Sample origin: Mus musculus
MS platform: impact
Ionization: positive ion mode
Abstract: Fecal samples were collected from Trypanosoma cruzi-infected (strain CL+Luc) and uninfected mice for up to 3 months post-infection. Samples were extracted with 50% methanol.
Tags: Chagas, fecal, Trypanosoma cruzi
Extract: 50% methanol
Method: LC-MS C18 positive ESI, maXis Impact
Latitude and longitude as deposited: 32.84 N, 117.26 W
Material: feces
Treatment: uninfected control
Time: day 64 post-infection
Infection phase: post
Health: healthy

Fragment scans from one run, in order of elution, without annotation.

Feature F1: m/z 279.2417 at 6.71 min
81.0751 100
95.0907 91
67.0596 45
109.1054 39
93.0752 22
79.0589 21
131.0904 18
135.1205 18
107.0905 17
119.0887 13

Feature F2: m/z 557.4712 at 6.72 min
539.4484 100
521.4362 98
175.1521 80
161.1360 76
119.0902 67
317.2494 59
187.1523 58
147.1208 53
303.2361 51
279.2349 48

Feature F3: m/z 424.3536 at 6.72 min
149.1003 100
335.1922 83
353.2031 61
189.1304 30
336.1966 18
85.0330 15
191.1089 15
151.0784 14
354.2078 12
317.1816 12

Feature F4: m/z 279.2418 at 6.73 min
95.0901 100
81.0750 69
67.0603 33
135.1203 20
93.0753 19
109.1063 18
79.0591 17
107.0892 15
121.1050 14
131.0888 13

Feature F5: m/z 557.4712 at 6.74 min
539.4456 100
175.1527 83
317.2509 75
521.4337 72
119.0895 64
161.1361 62
303.2356 49
279.2352 46
540.4499 46
145.1054 46

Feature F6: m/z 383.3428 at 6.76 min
157.1053 100
159.1204 81
145.1054 75
365.3233 50
147.1209 47
105.0742 45
133.1049 45
131.0901 40
119.0898 39
81.0754 38

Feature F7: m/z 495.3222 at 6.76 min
184.0772 100
411.2518 47
104.1114 19
412.2578 14
477.2999 9
165.0954 8
185.0799 7
125.0036 6
478.3098 6
343.1877 6

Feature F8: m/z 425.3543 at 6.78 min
149.1000 100
189.1306 55
309.2605 21
355.2637 15
150.1030 13
310.2594 12
203.1454 11
145.1062 9
149.1371 9
135.1198 8

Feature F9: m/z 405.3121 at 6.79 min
309.2615 100
145.1046 64
355.2660 50
337.2548 30
215.1847 30
201.1682 29
310.2622 27
159.1210 25
149.1374 25
147.1211 24

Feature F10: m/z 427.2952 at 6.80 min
149.1006 100
189.1315 32
203.1474 13
175.1173 10
191.1093 6
147.1206 6
355.2227 5
151.0783 5
121.1037 5
105.0754 5

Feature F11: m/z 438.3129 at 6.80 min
266.2865 100
165.0963 27
284.2972 27
267.2903 24
140.0726 19
355.2200 16
353.1805 16
335.1718 12
155.0144 11
191.1142 10

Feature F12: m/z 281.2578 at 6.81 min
95.0901 100
81.0750 78
133.1053 58
109.1054 57
83.0905 55
147.1212 47
121.1054 47
105.0747 43
97.1058 42
93.0747 42

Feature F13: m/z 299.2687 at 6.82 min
95.0901 100
81.0751 66
109.1053 66
133.1053 55
121.1053 51
83.0906 50
97.1057 46
107.0898 44
135.1210 43
147.1209 41

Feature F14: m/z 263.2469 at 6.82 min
95.0905 100
81.0746 65
109.1045 48
107.0888 47
133.1056 46
93.0750 44
121.1056 43
119.0897 39
135.1206 39
147.1212 36

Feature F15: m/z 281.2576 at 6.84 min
95.0901 100
81.0750 68
109.1056 58
133.1047 52
147.1208 45
121.1055 44
107.0897 41
83.0906 41
93.0748 38
119.0897 33

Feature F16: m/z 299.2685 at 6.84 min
95.0903 100
81.0752 66
109.1055 61
121.1057 57
107.0902 45
97.1060 42
83.0907 40
133.1049 39
93.0746 37
147.1211 36

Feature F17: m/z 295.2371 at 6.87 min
179.1470 100
151.1159 89
93.0751 70
79.0594 46
95.0906 46
135.1213 40
81.0754 39
109.1055 35
107.0903 35
91.0593 34

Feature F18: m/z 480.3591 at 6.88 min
184.0767 100
104.1113 50
165.0948 50
356.1524 33
240.1036 31
125.0035 29
86.1007 28
181.0296 20
310.1446 17
357.1554 14

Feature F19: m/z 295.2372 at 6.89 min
151.1154 100
179.1476 72
93.0748 67
95.0894 65
81.0755 57
107.0893 50
109.1052 48
133.1055 43
79.0601 38
135.1218 38

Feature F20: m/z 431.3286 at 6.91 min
271.2090 100
253.1981 72
157.1056 20
159.1206 19
272.2099 17
147.1211 17
413.3061 16
255.2150 15
254.2021 12
273.2239 11

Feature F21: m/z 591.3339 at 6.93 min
301.1579 100
180.1059 33
302.1608 19
303.1726 17
466.2355 11

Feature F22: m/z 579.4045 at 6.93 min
367.3381 100
141.0230 50
385.3499 47
368.3430 30
386.3533 19
255.2138 15
241.1980 14
259.2065 14
577.3571 13
161.1364 11

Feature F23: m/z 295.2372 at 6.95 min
151.1159 100
81.0387 91
165.1309 78
95.0538 60
81.0747 51
133.1051 44
107.0898 44
93.0750 42
95.0902 39
105.0737 36

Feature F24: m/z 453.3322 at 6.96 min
115.0412 100
165.0947 36
205.1248 10
133.1046 10
361.2819 10
135.1199 10
149.1370 9
191.1091 9
362.2811 9
123.1210 8

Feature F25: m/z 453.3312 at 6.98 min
165.0939 100
115.0402 40
135.1217 34
121.1047 31
151.0771 28
177.0972 27
205.1274 22
203.1122 20
161.1369 19
149.1031 18

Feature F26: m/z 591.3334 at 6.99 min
301.1574 100
180.1054 37
303.1732 19
302.1624 17
466.2348 10
181.1078 4

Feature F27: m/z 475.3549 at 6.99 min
165.0956 100
205.1255 30
135.1213 24
203.1120 16
166.0991 15
109.1060 12
231.1422 12
119.0904 11
147.1213 11
191.1105 10

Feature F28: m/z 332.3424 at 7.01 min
240.2723 100
91.0588 58
241.2758 17
92.0645 5

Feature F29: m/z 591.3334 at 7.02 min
301.1585 100
180.1052 44
299.1421 20
302.1613 18
303.1736 15
466.2345 10
181.1085 6
304.1756 5
131.0745 4

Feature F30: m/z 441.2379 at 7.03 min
165.0951 100
149.0990 34
145.1056 17
159.1200 16
121.1054 14
337.2063 13
189.0930 13
191.1110 13
231.1436 13
189.1284 12

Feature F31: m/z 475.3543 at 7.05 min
165.0952 100
231.1417 19
203.1097 14
109.1071 13
147.1223 11
135.1197 11
189.0957 10
205.1252 10
473.3047 9
217.1232 8

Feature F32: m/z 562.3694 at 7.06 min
526.3456 100
526.8472 61
131.0756 55
527.3498 25
230.1194 25
559.3599 22
103.0807 20
201.1035 18
132.0797 15
175.1355 15

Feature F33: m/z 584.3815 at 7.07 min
548.3560 100
131.0732 84
279.2361 47
548.8577 43
549.3620 41
299.1483 33
117.0936 32
89.0640 29
95.0898 29
157.1118 25

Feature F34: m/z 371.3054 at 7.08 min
147.1207 100
135.1205 89
161.1358 82
133.1054 80
121.1059 74
119.0889 66
261.1885 63
215.1815 55
149.1383 54
159.1212 51

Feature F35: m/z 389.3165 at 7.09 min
371.2963 100
135.1209 43
215.1825 41
147.1219 40
161.1360 40
149.1354 35
107.0901 30
133.1059 28
121.1048 28
119.0888 26

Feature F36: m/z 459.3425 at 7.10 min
151.0794 100
451.2741 59
165.0943 52
191.1089 43
433.2625 30
205.1263 21
133.1072 21
149.1362 18
149.1010 17
203.1115 17

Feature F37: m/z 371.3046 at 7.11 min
147.1202 100
135.1218 82
109.1062 68
95.0904 68
161.1367 68
107.0894 67
133.1050 66
175.1516 62
149.1366 60
119.0890 60

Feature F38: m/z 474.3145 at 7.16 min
438.2893 100
438.7928 51
165.0954 43
439.2962 28
109.1055 19
353.1999 17
205.1252 16
230.1183 15
203.1114 15
201.1000 14

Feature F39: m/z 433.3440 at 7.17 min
273.2244 100
255.2146 86
415.3243 19
274.2306 17
161.1381 17
256.2137 14
173.1367 10
416.3238 10
159.1218 10
106.0703 9

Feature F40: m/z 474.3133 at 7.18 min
438.2909 100
165.0936 90
438.7918 55
353.2004 44
159.1218 31
151.0811 29
201.1000 24
439.2237 21
307.1586 21
205.1292 17

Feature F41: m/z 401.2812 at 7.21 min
151.0802 100
191.1101 35
205.1260 23
152.0830 10
177.0955 8
192.1153 5
177.1316 5
149.1372 4
135.1215 4
123.0850 4

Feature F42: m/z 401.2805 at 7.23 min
151.0796 100
191.1101 55
152.0824 16
205.1273 13
177.0955 10
109.1046 9
123.0847 8
192.1144 5
165.0956 4
135.1194 4

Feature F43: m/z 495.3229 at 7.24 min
155.0151 100
493.2900 58
191.1087 34
98.9885 29
467.3170 21
331.1894 20
467.8199 19
161.1322 18
281.0810 18
165.0986 17

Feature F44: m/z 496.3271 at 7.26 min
155.0143 100
355.1880 56
493.2885 29
165.1015 21
494.2964 19
95.0883 18
98.9899 17
173.0224 15

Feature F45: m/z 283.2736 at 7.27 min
135.1205 100
121.1055 80
97.1059 78
107.0903 77
149.1359 66
93.0750 59
83.0909 58
95.0908 52
81.0750 49
97.0699 42

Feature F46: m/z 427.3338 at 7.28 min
151.0793 100
191.1113 21
152.0829 11
205.1260 10
339.2229 6
135.1215 5
357.2354 5
165.0952 4

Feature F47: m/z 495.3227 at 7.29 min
155.0143 100
493.2932 82
165.0927 49
339.2220 49
477.3399 47
327.1942 47
477.2940 46
184.0788 40
493.2528 40
116.0752 36

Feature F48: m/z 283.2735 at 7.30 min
135.1207 100
121.1052 99
107.0898 75
93.0749 74
83.0904 73
97.1060 68
95.0899 68
149.1364 65
81.0750 59
97.0698 57

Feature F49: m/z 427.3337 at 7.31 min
151.0796 100
191.1109 24
205.1264 10
152.0830 7
339.2248 6
165.0948 5

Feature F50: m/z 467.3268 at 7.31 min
317.2464 100
465.3005 59
318.2494 17
357.2319 10
381.2552 10
339.2213 9
151.0776 8

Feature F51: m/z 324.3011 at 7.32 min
95.0904 100
306.2824 95
81.0752 71
186.2255 55
109.1056 48
307.2697 32
93.0743 29
133.1056 28
67.0601 25
107.0900 22

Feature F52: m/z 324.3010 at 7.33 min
95.0902 100
81.0752 80
306.2824 78
109.1056 52
186.2252 35
93.0745 29
67.0600 28
307.2689 23
133.1055 22
121.1057 21

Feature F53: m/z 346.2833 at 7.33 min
179.1476 100
123.0846 31
293.2124 18

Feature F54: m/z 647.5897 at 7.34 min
324.2929 100
325.2960 22
346.2735 15
307.2679 8
306.2832 5
263.2412 4

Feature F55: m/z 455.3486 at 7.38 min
115.0410 100
151.0798 25
121.1065 22
107.0910 20
135.1205 18
165.0943 16
161.1378 15
109.1054 15
147.1204 14
363.2952 11

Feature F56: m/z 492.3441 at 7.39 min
131.0745 100
103.0807 30
403.2347 21
345.1976 20
175.1427 19
165.0946 19
461.2734 18
327.1858 17
155.0096 11
404.2345 11

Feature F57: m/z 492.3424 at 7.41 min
131.0745 100
449.3038 27
327.1775 20
489.3181 17
411.2477 15
103.0798 15
121.1043 15
403.2361 15
145.1074 14

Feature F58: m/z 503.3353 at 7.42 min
467.3095 100
467.8138 55
501.3800 36
500.3813 28
468.3197 18
131.0724 14
117.0973 13
201.0965 11
194.1114 10
230.1152 9

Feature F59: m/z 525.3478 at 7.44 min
184.0783 100
353.3053 38
117.0950 33
104.1121 24
268.2645 17
496.3490 15
87.0481 15
496.3114 15
447.2553 15

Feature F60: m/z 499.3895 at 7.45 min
496.3156 100
497.3575 63
497.3188 62
467.3059 24
467.8055 19
496.8360 18
173.0760 14
201.1002 13
413.3000 13
87.0479 11

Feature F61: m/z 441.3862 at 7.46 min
163.1523 100
95.0899 98
135.1211 93
203.1831 90
161.1367 86
149.1366 84
229.1990 83
109.1054 72
175.1513 72
133.1057 69

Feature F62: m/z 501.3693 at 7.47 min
499.3767 100
467.8142 27
467.3163 19
157.1288 16
498.3375 11
499.2762 11

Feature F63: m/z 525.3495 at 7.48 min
184.0746 100
481.3691 77
496.3279 75
447.2589 70
104.1096 65
159.1097 54
117.0574 54
353.3052 50
496.8437 49
389.2179 35

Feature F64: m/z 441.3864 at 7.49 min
163.1521 100
135.1208 84
175.1517 80
95.0901 79
203.1826 79
161.1363 77
147.1209 76
121.1049 76
149.1364 75
229.1991 70

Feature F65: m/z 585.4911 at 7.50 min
279.2350 100
297.2455 24
261.2247 23
280.2379 21
109.1061 12
567.4644 9
95.0902 8
123.1213 8
217.1979 8
135.1214 7

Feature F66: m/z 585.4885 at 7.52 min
279.2343 100
261.2242 28
297.2454 23
280.2381 22
95.0901 13
109.1058 11
123.1206 10
121.1050 9
135.1206 9
235.2088 8

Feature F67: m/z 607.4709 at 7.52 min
337.2371 100
338.2390 21
165.0950 14
293.2124 9

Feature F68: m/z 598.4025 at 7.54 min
462.2693 100
562.3731 90
562.8734 67
337.2508 61
279.2357 47
175.1377 45
131.0764 40
159.1190 36
117.0961 35
126.0269 34

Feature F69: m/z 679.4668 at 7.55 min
117.0955 100
677.4628 76
175.1357 75
369.1754 57
676.4372 47
115.0794 43
233.1785 42
87.0494 36
133.0894 31
349.1905 30

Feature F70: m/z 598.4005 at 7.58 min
462.2673 100
117.0941 46
569.3773 45
595.2893 45
175.1376 30
361.1873 27
87.0488 25
596.3007 25
463.2704 24
108.0903 23

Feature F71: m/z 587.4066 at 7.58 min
279.2350 100
147.1214 27
261.2243 19
419.2290 19
117.0974 19
535.3073 16
95.0903 15
477.2721 15
103.0427 14
280.2395 14

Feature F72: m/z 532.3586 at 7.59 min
496.3325 100
496.8366 46
131.0753 27
497.3365 18
529.3586 5
250.1476 5
175.1349 4
403.2364 4
331.2132 4
389.2560 4

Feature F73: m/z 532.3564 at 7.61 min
496.3330 100
496.8375 52
497.3386 35
131.0741 10
201.0979 6
497.8305 5
117.0955 5
175.1347 5
230.1197 5
505.3359 4

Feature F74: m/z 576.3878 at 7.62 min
117.0958 100
547.3669 96
276.0677 75
108.0903 65
87.0497 57
103.0451 49
175.1393 48
235.2105 43
157.1237 41
540.3495 38

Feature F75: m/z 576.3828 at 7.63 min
276.0662 100
547.3660 77
375.2024 56
117.0963 53
103.0433 49
175.1379 47
433.2336 46
115.0810 38
235.2097 37
99.0854 36

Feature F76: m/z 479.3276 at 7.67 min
395.2591 100
187.0411 38
396.2566 29
327.1895 18
165.0937 17
461.3044 13
306.2828 8
315.2302 7
328.1974 7
477.3131 7

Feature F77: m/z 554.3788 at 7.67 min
313.2764 100
145.0899 98
525.3558 45
117.0970 39
525.8548 35
89.0636 23
133.0954 23
314.2848 21
99.0843 20
517.2954 20

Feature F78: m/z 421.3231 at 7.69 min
165.0957 100
205.1263 27
201.1667 19
147.1216 13
177.0967 12
187.1497 12
119.0898 10
145.1044 10
107.0904 10
149.1007 9

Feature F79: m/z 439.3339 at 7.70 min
165.0954 100
203.1823 30
147.1214 30
205.1262 28
135.1232 22
119.0893 19
109.1062 16
107.0902 16
166.0996 16
133.1061 15

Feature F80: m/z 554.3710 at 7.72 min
525.3545 100
145.0899 90
313.2762 77
525.8513 61
517.2913 59
117.0939 39
526.3558 35
107.0893 32
223.1233 28
389.2082 27

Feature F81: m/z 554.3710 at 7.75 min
517.2888 100
525.8645 72
233.1736 67
145.0905 61
518.3515 61

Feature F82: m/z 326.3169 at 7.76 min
308.2970 100
309.2830 61
95.0901 32
121.1059 26
135.1214 25
93.0746 23
83.0898 23
81.0755 20
109.1058 16
97.1057 16

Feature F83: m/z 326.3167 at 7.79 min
308.2971 100
309.2831 69
95.0903 44
135.1209 31
121.1053 28
83.0914 27
81.0747 24
97.1055 23
93.0748 19
109.1055 19

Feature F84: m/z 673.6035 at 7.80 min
348.2896 100
671.4289 26
349.2930 23
671.9321 20

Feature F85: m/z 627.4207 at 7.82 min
624.0369 100
117.0963 100
598.4013 50
87.0477 40
108.0905 40
361.1852 37
175.1374 36
186.1255 36
419.2297 35
103.0447 35

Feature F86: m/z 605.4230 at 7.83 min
165.0952 100
117.0957 18
175.1380 14
157.1255 12
115.0814 10
87.0491 9
99.0874 9
431.3868 9
576.3884 8
166.0978 8

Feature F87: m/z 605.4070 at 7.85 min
165.0951 100
117.0953 31
175.1378 19
375.2022 19
433.2391 18
166.0962 16
576.3856 15
87.0490 14
103.0431 14
431.3918 13

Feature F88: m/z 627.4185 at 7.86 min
279.2369 100
624.0323 75
157.1275 32
117.0957 31
625.0333 27
103.0450 22
137.1366 21
351.1082 21
175.1388 21
280.2388 19

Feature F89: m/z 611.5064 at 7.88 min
279.2353 100
261.2240 43
297.2436 21
123.1215 16
280.2379 16
609.3398 13
593.4767 13
95.0894 13
109.1055 12
155.1092 10

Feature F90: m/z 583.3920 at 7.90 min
554.3713 100
554.8781 55
175.1378 37
505.3033 36
331.1866 36
117.0960 23
145.0909 22
389.2207 21
339.2863 21
157.1306 20

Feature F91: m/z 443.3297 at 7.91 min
151.0795 100
191.1101 30
205.1251 17
152.0826 12
109.1065 6
192.1152 6
165.0956 5
177.0937 5
95.0915 5
175.1509 4

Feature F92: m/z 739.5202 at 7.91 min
263.1420 100
459.3598 99
86.1016 65
120.0853 57
116.0750 49
460.3636 33
737.4858 33
737.9878 28
233.1689 23
477.3709 18

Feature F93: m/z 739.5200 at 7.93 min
263.1418 100
459.3590 91
86.1013 78
737.4866 77
737.9882 69
120.0851 66
116.0750 49
460.3643 34
233.1699 20
477.3716 19

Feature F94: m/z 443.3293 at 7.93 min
151.0791 100
191.1101 44
205.1260 31
190.0917 16
152.0820 15
165.0943 10
177.0943 8
443.3345 7
206.1286 5
123.1225 5

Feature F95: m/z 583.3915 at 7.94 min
554.3765 100
117.0942 44
554.8772 32
99.0866 31
339.2891 25
563.3401 23
447.2539 22
132.1041 18
145.0899 18

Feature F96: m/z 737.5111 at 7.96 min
459.3607 100
263.1412 84
86.1014 79
120.0850 74
116.0755 63
175.1366 52
117.0954 51
233.1730 40
460.3617 31
346.2786 26

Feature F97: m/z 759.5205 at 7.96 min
117.0951 100
175.1360 79
133.0891 50
186.1281 49
210.0458 42
313.1989 39
233.1770 37
741.4704 36
108.0903 35
451.2494 35

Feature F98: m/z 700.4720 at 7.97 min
175.1377 100
117.0951 95
108.0883 43
87.0490 35
447.2953 35
157.1100 33
233.1809 33
103.0423 27
186.1300 25
681.4111 25

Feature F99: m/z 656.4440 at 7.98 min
175.1359 100
117.0947 66
103.0419 59
115.0791 50
620.4158 48
627.9262 41
157.1279 40
87.0492 39
233.1777 38
99.0842 37

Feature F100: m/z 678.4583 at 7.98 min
117.0947 100
175.1365 66
108.0896 51
675.4258 46
233.1790 45
676.4222 36
87.0495 34
157.1267 29
103.0435 29
649.9374 26

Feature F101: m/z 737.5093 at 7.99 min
459.3596 100
263.1419 81
117.0954 74
116.0760 68
120.0856 65
175.1378 63
233.1752 59
86.1008 52
735.4852 43
99.0845 38

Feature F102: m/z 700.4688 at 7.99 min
117.0954 100
175.1370 56
99.0855 50
157.1269 49
133.0897 48
108.0897 41
115.0797 30
653.4083 29
233.1808 28
671.9419 26

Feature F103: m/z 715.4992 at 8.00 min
175.1360 100
117.0958 57
712.4546 42
306.2827 38
108.0909 29
653.4099 29
157.1096 27
87.0510 26
133.0898 24
389.2532 23

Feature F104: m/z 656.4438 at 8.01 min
117.0952 100
175.1377 68
233.1814 54
87.0489 48
477.2696 38
103.0431 37
627.4255 34
157.1275 30
147.0690 30
627.9217 30

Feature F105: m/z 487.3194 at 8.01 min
197.0846 100
123.1210 13
198.0867 12
109.1056 9
95.0879 9
275.1352 8
235.0976 8
231.1025 8
154.0622 8
237.1169 8

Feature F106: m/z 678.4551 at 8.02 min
117.0960 100
175.1371 92
133.0902 66
157.1273 48
115.0818 46
649.9402 40
99.0873 37
675.4266 36
157.1051 36
579.3408 35

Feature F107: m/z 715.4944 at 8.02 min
117.0972 100
175.1366 97
308.2957 87
678.4434 72
306.2800 68
108.0895 66
186.1291 66
131.0740 66
653.4061 54
313.2026 53

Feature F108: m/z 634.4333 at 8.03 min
117.0947 100
157.1282 69
108.0909 61
87.0495 52
103.0439 42
631.4528 41
99.0856 38
549.3212 31
632.4551 31
233.1765 31

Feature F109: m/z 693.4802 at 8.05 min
690.4260 100
691.4364 54
131.0753 28
117.0949 20
656.4197 15
656.9190 12
282.2823 12
99.0854 11
609.3867 9
89.0639 9

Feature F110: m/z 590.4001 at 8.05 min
554.3733 100
554.8749 87
555.3754 37
131.0742 22
117.0970 12
555.8782 11
411.3716 11
587.3896 10
277.2228 8
87.0492 8

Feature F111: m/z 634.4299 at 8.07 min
631.4574 100
117.0948 92
605.4091 90
108.0906 89
175.1373 80
447.2946 79
87.0484 72
491.2878 70
103.0434 69
375.2051 61

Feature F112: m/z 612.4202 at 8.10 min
279.2340 100
117.0962 84
583.3914 67
583.8947 65
609.3363 61
447.2564 60
175.1365 60
261.2245 59
184.0747 48
610.3389 44

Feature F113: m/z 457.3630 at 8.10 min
165.0948 100
166.0961 21
119.0885 11
121.1035 11
137.1005 10
455.3384 10
93.0740 9
135.1197 8
162.0292 7

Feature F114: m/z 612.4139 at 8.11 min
583.3921 100
609.3384 98
279.2348 60
117.0963 57
583.8979 55
175.1360 44
610.3395 40
447.2627 31
261.2290 27
389.2170 26

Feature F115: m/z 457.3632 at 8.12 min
165.0950 100
166.0993 13
205.1264 11
177.0930 9
109.1047 8
81.0733 8
149.0973 8
145.1079 7
107.0900 7
203.1087 6

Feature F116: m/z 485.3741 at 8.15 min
321.2796 100
483.3765 84
482.3729 30
322.2840 21
483.3062 16

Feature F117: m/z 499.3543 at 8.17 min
497.2778 100
497.3627 73
441.2180 40
497.2012 11
481.3246 10
496.3237 9
372.2186 8
87.0508 8
483.3496 7
140.0722 7

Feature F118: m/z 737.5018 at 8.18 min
117.0949 100
175.1367 89
735.4854 53
233.1800 42
115.0801 41
389.2552 39
735.5402 35
305.1606 34
447.2941 31
99.0856 29
